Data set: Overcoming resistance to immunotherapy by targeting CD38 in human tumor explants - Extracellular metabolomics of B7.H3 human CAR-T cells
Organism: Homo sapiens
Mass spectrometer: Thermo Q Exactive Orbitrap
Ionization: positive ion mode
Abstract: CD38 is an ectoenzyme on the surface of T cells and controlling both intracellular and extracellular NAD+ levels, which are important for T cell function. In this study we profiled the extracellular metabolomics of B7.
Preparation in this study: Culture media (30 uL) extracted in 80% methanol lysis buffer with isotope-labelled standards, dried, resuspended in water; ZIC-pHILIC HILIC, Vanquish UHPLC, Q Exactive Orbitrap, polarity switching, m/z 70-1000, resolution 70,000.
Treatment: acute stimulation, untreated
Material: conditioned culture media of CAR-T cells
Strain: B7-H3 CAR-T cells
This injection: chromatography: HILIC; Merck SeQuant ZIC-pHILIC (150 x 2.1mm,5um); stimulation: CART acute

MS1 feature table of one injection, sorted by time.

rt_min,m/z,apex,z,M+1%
7.13,171.077,1.0e6,-,-
7.13,170.084,9.2e5,-,-
7.13,198.076,8.8e5,-,-
7.13,252.095,8.5e5,-,-
7.13,169.059,8.3e5,-,-
7.13,123.055,8.0e5,-,-
7.13,259.093,7.5e5,-,-
7.13,144.066,7.3e5,-,-
7.13,289.089,6.8e5,-,-
7.13,272.135,4.7e5,-,-
7.13,192.087,4.5e5,-,-
7.13,347.091,4.5e5,-,-
7.13,288.029,4.4e5,-,-
7.13,369.112,4.0e5,-,-
7.13,200.129,3.8e5,-,-
7.13,247.092,3.8e5,-,-
7.13,180.066,3.6e5,-,-
7.13,307.115,3.1e5,-,-
7.13,306.082,2.7e5,-,-
7.13,161.092,2.7e5,-,-
7.15,118.082,2.8e6,-,-
7.15,231.111,2.0e6,-,-
7.15,118.080,1.6e6,-,-
7.15,295.129,1.3e6,-,-
7.15,84.044,1.0e6,-,-
7.15,286.033,7.8e5,-,-
7.15,198.088,7.6e5,-,-
7.15,302.134,7.3e5,-,-
7.15,355.055,6.9e5,-,-
7.15,184.108,6.9e5,-,-
7.15,136.043,6.0e5,-,-
7.15,70.065,4.9e5,-,-
7.15,118.078,4.7e5,-,-
7.15,344.134,4.6e5,-,-
7.15,184.072,4.1e5,-,-
7.15,201.087,4.0e5,-,-
7.15,100.076,3.9e5,-,-
7.15,250.092,3.7e5,-,-
7.15,145.097,3.7e5,-,-
7.15,258.108,3.7e5,-,-
7.15,73.078,3.5e5,-,-
7.15,114.055,3.0e5,-,-
7.15,425.138,2.8e5,-,-
7.15,189.087,2.6e5,-,-
7.17,159.113,2.6e6,-,-
7.17,129.066,2.0e6,-,-
7.17,147.077,1.9e6,-,-
7.17,395.097,1.9e6,1,10
7.17,171.090,1.8e6,1,12
7.17,126.103,7.3e5,-,-
7.17,212.103,4.9e5,-,-
7.17,284.134,3.5e5,-,-
7.17,354.103,3.3e5,-,-
7.17,110.071,2.6e5,-,-
7.19,96.081,2.4e6,-,-
7.19,180.069,1.5e6,-,-
7.19,163.043,1.4e6,-,-
7.19,157.061,1.3e6,-,-
7.19,283.117,1.1e6,-,-
7.19,109.076,9.1e5,-,-
7.19,353.118,6.6e5,-,-
7.19,80.050,5.3e5,-,-
7.19,154.050,4.4e5,-,-
7.19,192.033,3.8e5,-,-
7.19,199.072,3.6e5,-,-
7.19,96.068,3.4e5,-,-
7.19,332.078,2.9e5,-,-
7.19,160.043,2.8e5,-,-
7.21,123.097,9.6e5,-,-
7.21,267.123,9.1e5,-,-
7.21,402.212,5.4e5,-,-
7.21,194.068,5.3e5,-,-
7.21,343.091,5.1e5,-,-
7.21,73.078,5.0e5,-,-
7.21,249.112,3.2e5,-,-
7.23,118.090,2.9e6,-,-
7.23,118.052,1.4e6,-,-
7.23,227.114,5.4e5,-,-
7.23,278.138,5.3e5,-,-
7.23,196.064,2.9e5,-,-
7.23,174.113,2.8e5,-,-
7.25,146.081,1.2e6,-,-
7.25,194.048,8.5e5,-,-
7.25,118.121,7.7e5,-,-
7.25,217.082,7.2e5,-,-
7.25,246.128,5.7e5,-,-
7.25,184.060,3.1e5,-,-
7.27,156.102,2.8e6,-,-
7.27,214.107,5.5e5,-,-
7.27,304.120,4.4e5,-,-
7.29,116.055,1.4e6,-,-
7.29,300.105,1.3e6,-,-
7.29,242.102,9.7e5,-,-
7.29,332.095,6.5e5,-,-
7.29,187.108,3.9e5,-,-
7.31,127.050,1.9e6,-,-
7.31,245.150,1.5e6,-,-
7.31,382.097,6.7e5,-,-
7.31,186.149,4.8e5,-,-
7.32,116.063,1.8e6,-,-
7.32,216.098,3.9e5,-,-
7.32,158.100,2.9e5,-,-
7.34,75.076,2.6e6,-,-
7.34,116.084,2.0e6,-,-
7.34,116.060,1.2e6,-,-
7.34,116.087,8.2e5,-,-
7.34,138.053,4.7e5,-,-
7.36,160.035,1.2e6,-,-
7.36,231.134,8.4e5,-,-
7.36,231.076,4.7e5,-,-
7.38,157.097,2.5e6,-,-
7.38,221.092,8.3e5,-,-
7.38,354.202,3.6e5,-,-
7.38,91.736,2.9e5,-,-
7.40,121.081,3.0e6,-,-
7.40,159.096,1.8e6,-,-
7.40,310.113,1.1e6,-,-
7.40,121.088,7.8e5,-,-
7.42,116.085,2.3e6,-,-
7.44,241.155,2.8e6,1,12
7.44,116.080,1.6e6,-,-
7.44,71.062,3.3e5,-,-
7.44,71.073,3.0e5,-,-
7.46,182.092,1.9e6,-,-
7.46,160.097,8.8e5,-,-
7.46,152.048,8.7e5,-,-
7.46,187.225,4.8e5,-,-
7.46,142.086,4.5e5,-,-
7.46,198.113,3.7e5,-,-
7.50,327.158,8.9e5,-,-
7.50,116.089,3.7e5,-,-
7.50,184.133,3.2e5,-,-
7.52,378.140,1.4e6,-,-
7.52,211.105,4.1e5,-,-
7.54,184.061,8.8e5,-,-
7.55,182.072,2.3e6,-,-
7.57,285.058,1.1e6,-,-
7.57,182.146,8.2e5,-,-
7.57,103.054,6.8e5,-,-
7.57,269.074,5.0e5,-,-
7.57,301.032,2.9e5,-,-
7.59,576.134,3.0e6,-,-
7.59,226.045,2.0e6,-,-
7.59,137.060,1.9e6,-,-
7.59,577.126,1.5e6,-,-
7.59,107.049,9.1e5,-,-
7.59,184.072,7.7e5,-,-
7.59,256.093,6.8e5,-,-
7.59,257.125,6.7e5,-,-
7.59,212.103,5.1e5,-,-
7.59,237.196,3.8e5,-,-
7.59,169.061,3.7e5,-,-
7.59,289.073,3.5e5,-,-
7.59,129.092,3.3e5,-,-
7.59,277.089,3.2e5,-,-
7.59,191.049,3.0e5,-,-
7.59,367.119,3.0e5,-,-
7.59,255.134,2.9e5,-,-
7.59,631.049,2.7e5,-,-
7.61,130.068,2.7e6,-,-
7.61,223.108,1.7e6,-,-
7.61,597.113,1.5e6,1,29
7.61,91.054,1.1e6,-,-
7.61,112.087,7.5e5,-,-
7.61,381.137,6.1e5,-,-
7.61,228.098,5.5e5,-,-
7.61,173.082,5.2e5,-,-
7.61,128.107,5.0e5,-,-
7.61,286.103,4.7e5,-,-
7.61,113.035,4.6e5,-,-
7.61,144.096,4.6e5,-,-
7.61,109.076,4.6e5,-,-
7.61,204.063,3.9e5,-,-
7.61,219.134,3.5e5,-,-
7.61,109.065,3.4e5,-,-
7.61,142.134,3.3e5,-,-
7.61,144.081,3.1e5,-,-
7.61,230.066,2.9e5,-,-
7.61,315.178,2.7e5,-,-
7.63,191.105,2.7e6,-,-
7.63,444.150,2.0e6,1,20
7.63,171.090,1.2e6,-,-
7.63,125.071,1.0e6,-,-
7.63,206.082,9.8e5,-,-
7.63,260.059,5.4e5,-,-
7.63,202.071,5.0e5,-,-
7.63,160.076,5.0e5,-,-
7.63,160.108,4.2e5,-,-
7.63,200.201,3.5e5,-,-
7.65,182.075,3.1e6,-,-
7.65,183.079,1.7e6,-,-
7.65,127.076,1.7e6,-,-
7.65,156.074,1.3e6,-,-
7.65,115.039,1.0e6,-,-
7.65,165.048,7.8e5,-,-
7.65,95.049,7.2e5,-,-
7.65,182.108,5.2e5,-,-
7.65,246.069,4.8e5,-,-
7.65,77.039,4.5e5,-,-
7.65,173.137,2.9e5,-,-
7.67,184.086,2.2e6,1,14
7.67,366.116,1.4e6,-,-
7.67,170.129,1.3e6,-,-
7.67,91.054,1.0e6,-,-
7.67,164.071,6.8e5,-,-
7.67,367.050,5.5e5,-,-
7.67,137.073,4.9e5,-,-
7.67,429.101,4.2e5,-,-
7.67,420.213,3.6e5,-,-
7.67,210.088,3.3e5,-,-
7.69,136.079,1.5e6,-,-
7.69,126.103,1.4e6,-,-
7.69,100.076,1.2e6,-,-
7.69,194.085,1.0e6,-,-
7.69,147.047,4.4e5,-,-
7.69,578.129,4.1e5,-,-
7.71,187.144,4.3e5,-,-
7.71,288.203,3.1e5,-,-
7.71,171.077,2.9e5,-,-
7.73,146.118,1.8e6,-,-
7.73,202.217,6.1e5,-,-
7.73,188.071,5.2e5,-,-
7.73,300.123,4.6e5,-,-
7.75,90.055,2.3e6,-,-
7.75,190.108,2.3e6,-,-
7.75,146.980,7.5e5,-,-
7.75,180.069,4.1e5,-,-
7.75,261.061,2.9e5,-,-
7.77,162.104,1.3e6,-,-
7.77,273.108,1.0e6,-,-
7.77,141.066,3.2e5,-,-
7.77,314.135,2.6e5,-,-
7.79,228.196,1.0e6,-,-
7.79,182.092,6.3e5,-,-
7.79,189.087,5.7e5,-,-
7.79,168.138,5.0e5,-,-
7.79,128.954,4.1e5,-,-
7.79,178.123,3.6e5,-,-
7.79,172.060,3.5e5,-,-
7.79,280.118,2.7e5,-,-
7.80,123.055,5.5e5,-,-
7.82,144.982,2.0e6,-,-
7.82,204.160,5.9e5,-,-
7.82,268.093,3.5e5,-,-
7.82,251.988,2.6e5,-,-
7.84,162.106,3.2e6,-,-
7.84,161.092,3.0e6,1,11
7.84,163.110,1.4e6,-,-
7.84,144.066,1.4e6,-,-
7.84,162.057,1.1e6,-,-
7.84,162.102,7.4e5,-,-
7.84,162.126,4.1e5,-,-
7.84,153.041,4.0e5,-,-
7.84,212.103,3.9e5,-,-
7.84,103.039,3.4e5,-,-
7.86,162.107,2.8e6,-,-
7.86,162.120,2.7e6,-,-
7.86,164.116,2.4e6,1,13
7.86,172.133,2.3e6,-,-
7.86,198.076,1.1e6,-,-
7.86,162.124,9.0e5,-,-
7.86,206.102,7.1e5,-,-
7.86,162.169,6.3e5,-,-
7.86,102.091,5.6e5,-,-
7.86,202.180,5.4e5,-,-
7.86,187.071,4.7e5,-,-
7.86,109.101,4.2e5,-,-
7.86,308.113,4.1e5,-,-
7.86,112.112,4.0e5,-,-
7.86,155.107,4.0e5,-,-
7.86,173.129,2.9e5,-,-
7.86,320.073,2.7e5,-,-
7.88,162.122,1.3e6,-,-
7.88,175.119,1.1e6,-,-
7.88,149.024,1.0e6,-,-
7.88,350.162,9.8e5,-,-
7.88,162.167,8.7e5,-,-
7.88,257.027,5.7e5,-,-
7.88,206.045,5.2e5,-,-
7.88,154.057,4.5e5,-,-
7.88,349.165,4.0e5,-,-
7.88,211.021,2.8e5,-,-
7.90,251.075,1.2e6,-,-
7.90,236.014,1.2e6,-,-
7.90,229.093,8.8e5,-,-
7.90,172.116,7.1e5,-,-
7.90,212.067,5.0e5,-,-
7.90,257.150,4.8e5,-,-
7.90,263.124,4.6e5,-,-
7.90,233.113,4.6e5,-,-
7.90,162.091,4.3e5,-,-
7.90,156.029,2.7e5,-,-
7.92,250.051,1.1e6,-,-
7.92,244.079,1.0e6,-,-
7.92,89.035,8.4e5,-,-
7.92,217.082,8.1e5,-,-
7.92,294.155,6.6e5,-,-
7.92,260.197,5.5e5,-,-
7.92,307.065,4.6e5,-,-
7.92,309.128,4.1e5,-,-
7.92,242.284,3.4e5,-,-
7.92,226.180,3.3e5,-,-
7.92,551.198,3.1e5,-,-
7.92,267.049,2.8e5,-,-
7.92,264.108,2.7e5,-,-
7.92,162.138,2.7e5,-,-
7.92,191.111,2.7e5,-,-
7.92,274.129,2.7e5,-,-
7.94,717.823,6.5e5,2,69
7.94,385.004,6.3e5,-,-
7.94,573.054,5.9e5,-,-
7.94,549.198,3.2e5,-,-
7.94,152.071,3.1e5,-,-
7.94,270.145,2.9e5,-,-
7.94,456.116,2.7e5,-,-
7.94,325.089,2.5e5,-,-
7.96,261.121,8.4e5,-,-
7.96,175.098,6.2e5,-,-
7.96,190.119,3.1e5,-,-
7.96,429.058,3.0e5,-,-
7.98,155.043,3.1e6,1,7
7.98,495.076,1.8e6,-,-
7.98,550.195,1.3e6,-,-
7.98,158.081,1.1e6,-,-
7.98,307.026,1.0e6,-,-
7.98,490.121,1.0e6,1,26
7.98,469.080,8.2e5,-,-
7.98,115.087,4.2e5,-,-
7.98,312.111,4.1e5,-,-
7.98,403.230,4.0e5,-,-
7.98,306.030,3.7e5,-,-
7.98,205.097,3.7e5,-,-
7.98,219.027,3.3e5,-,-
7.98,657.128,2.7e5,-,-
7.98,165.051,2.7e5,-,-
8.00,145.050,2.5e6,-,-
8.00,578.155,1.3e6,-,-
8.00,392.167,9.0e5,-,-
8.00,379.121,6.3e5,-,-
8.00,595.126,5.9e5,-,-
8.00,250.092,5.7e5,-,-
8.00,412.088,4.1e5,-,-
8.00,574.196,3.9e5,-,-
8.00,283.115,3.4e5,-,-
8.00,175.045,3.1e5,-,-
8.00,99.044,2.9e5,-,-
8.00,367.139,2.8e5,-,-
8.00,572.057,2.7e5,-,-
8.00,218.114,2.7e5,-,-
8.02,197.090,2.9e6,1,8
8.02,579.152,2.5e6,1,21
8.02,406.080,1.7e6,-,-
8.02,302.071,1.6e6,-,-
8.02,413.084,1.5e6,1,16
8.02,85.028,1.4e6,-,-
8.02,176.105,1.2e6,-,-
8.02,156.102,9.3e5,-,-
8.02,368.136,9.2e5,-,-
8.02,277.089,7.1e5,-,-
8.02,163.060,6.2e5,-,-
8.02,186.076,4.8e5,-,-
8.02,97.029,4.7e5,-,-
8.02,297.078,3.6e5,-,-
8.02,511.050,3.5e5,-,-
8.02,759.214,3.5e5,-,-
8.02,601.133,3.5e5,-,-
8.02,175.169,3.4e5,-,-
8.02,336.063,3.3e5,-,-
8.02,113.079,3.0e5,-,-
8.02,682.128,2.7e5,-,-
8.02,234.097,2.6e5,-,-
8.04,204.087,3.0e6,1,8
8.04,127.039,1.7e6,-,-
8.04,129.102,1.1e6,-,-
8.04,494.080,1.0e6,-,-
8.04,194.118,9.1e5,-,-
8.04,175.114,8.5e5,-,-
8.04,301.075,4.6e5,-,-
8.04,594.129,4.1e5,-,-
8.04,683.125,3.5e5,-,-
8.04,496.078,3.5e5,-,-
8.04,244.166,3.3e5,-,-
8.04,188.053,3.1e5,-,-
8.04,573.200,2.9e5,-,-
8.04,261.144,2.9e5,-,-
8.04,109.029,2.8e5,-,-
8.04,213.064,2.7e5,-,-
8.05,363.079,5.7e5,-,-
8.05,216.098,5.6e5,-,-
8.05,489.125,4.5e5,-,-
8.05,286.140,3.7e5,-,-
8.07,112.076,3.1e6,-,-
8.07,147.022,3.1e6,-,-
8.07,287.081,2.4e6,1,11
8.07,472.184,8.7e5,1,24
8.07,281.030,6.0e5,-,-
8.07,520.145,5.7e5,-,-
8.07,301.151,5.7e5,-,-
8.07,362.086,5.4e5,-,-
8.07,382.152,4.6e5,-,-
